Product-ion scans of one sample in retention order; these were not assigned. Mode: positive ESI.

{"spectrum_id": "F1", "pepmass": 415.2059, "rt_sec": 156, "MZ": [84.0715,86.0862,102.0448,116.0572,129.0873,159.0945,171.0563,173.1082,183.0923,201.1005], "height": [35,51,28,69,100,41,27,65,70,67]}

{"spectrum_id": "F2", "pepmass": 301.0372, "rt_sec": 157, "MZ": [84.0704,120.0669,129.0864,141.0049,159.0139,174.9841,177.0219,192.9950,195.0316,301.0345], "height": [31,38,37,81,100,25,99,26,68,56]}

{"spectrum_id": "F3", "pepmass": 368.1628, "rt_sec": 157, "MZ": [84.0711,86.0855,110.0555,113.0584,116.0560,120.0657,129.0870,131.0644,143.1000,171.0954], "height": [33,22,14,13,14,13,100,16,44,17]}

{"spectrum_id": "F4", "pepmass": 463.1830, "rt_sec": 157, "MZ": [84.0339,102.0432,110.0584,120.0656,129.0865,130.0331,148.0411,155.0639,166.0401,212.1115], "height": [28,32,46,55,100,33,51,31,27,27]}

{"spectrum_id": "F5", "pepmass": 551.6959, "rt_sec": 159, "MZ": [84.0633,127.0614,129.0754,143.0891,145.0672,155.0490,171.0783,212.0596,228.0898,347.1217], "height": [15,17,100,29,15,40,18,47,16,15]}

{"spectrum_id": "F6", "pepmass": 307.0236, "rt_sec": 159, "MZ": [120.0193,123.0541,124.0614,136.0111,183.9691,185.9950,204.0016,213.0714,241.0603,307.0232], "height": [51,99,100,40,47,74,57,40,72,84]}

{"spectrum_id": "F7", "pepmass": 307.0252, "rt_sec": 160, "MZ": [120.0215,123.0542,124.0616,148.0217,183.9706,185.9963,204.0033,213.0725,241.0595,307.0245], "height": [55,62,83,42,58,56,65,51,100,96]}

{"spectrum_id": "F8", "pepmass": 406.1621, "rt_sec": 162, "MZ": [84.0319,102.0406,120.0634,129.0841,130.0319,148.0398,173.0677,195.0853,240.1008,241.0483], "height": [55,42,33,100,40,29,25,25,40,25]}

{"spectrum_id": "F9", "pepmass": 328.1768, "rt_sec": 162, "MZ": [84.0676,91.0406,110.0544,112.0696,129.0837,136.0579,169.1105,197.1008,213.0614,231.1365], "height": [17,10,15,10,31,15,100,12,10,20]}

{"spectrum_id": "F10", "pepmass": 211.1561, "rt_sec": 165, "MZ": [86.1014,98.0655,114.0978,138.1354,153.0745,154.0828,155.0862,155.1621,183.1584,211.1569], "height": [9,18,13,36,18,100,12,12,23,35]}

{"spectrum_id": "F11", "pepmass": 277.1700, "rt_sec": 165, "MZ": [84.0864,94.0694,103.0593,107.0540,108.0506,120.0874,124.0928,136.0827,186.0437,204.0551], "height": [13,13,16,16,37,100,52,31,25,14]}

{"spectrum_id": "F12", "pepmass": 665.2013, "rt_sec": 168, "MZ": [102.0384,129.0814,130.0289,148.0376,171.1227,181.0688,199.1128,241.0436,259.0510,457.1197], "height": [39,62,40,42,41,38,54,44,100,75]}

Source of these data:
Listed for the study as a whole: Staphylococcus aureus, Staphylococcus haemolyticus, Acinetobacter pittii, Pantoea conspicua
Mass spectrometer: maXis
Run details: material: bacterial isolate extract; extract: 50% methanol; method: C18 reversed phase, positive mode, maXis Impact
Title: Metabolome vs Metagenome Project
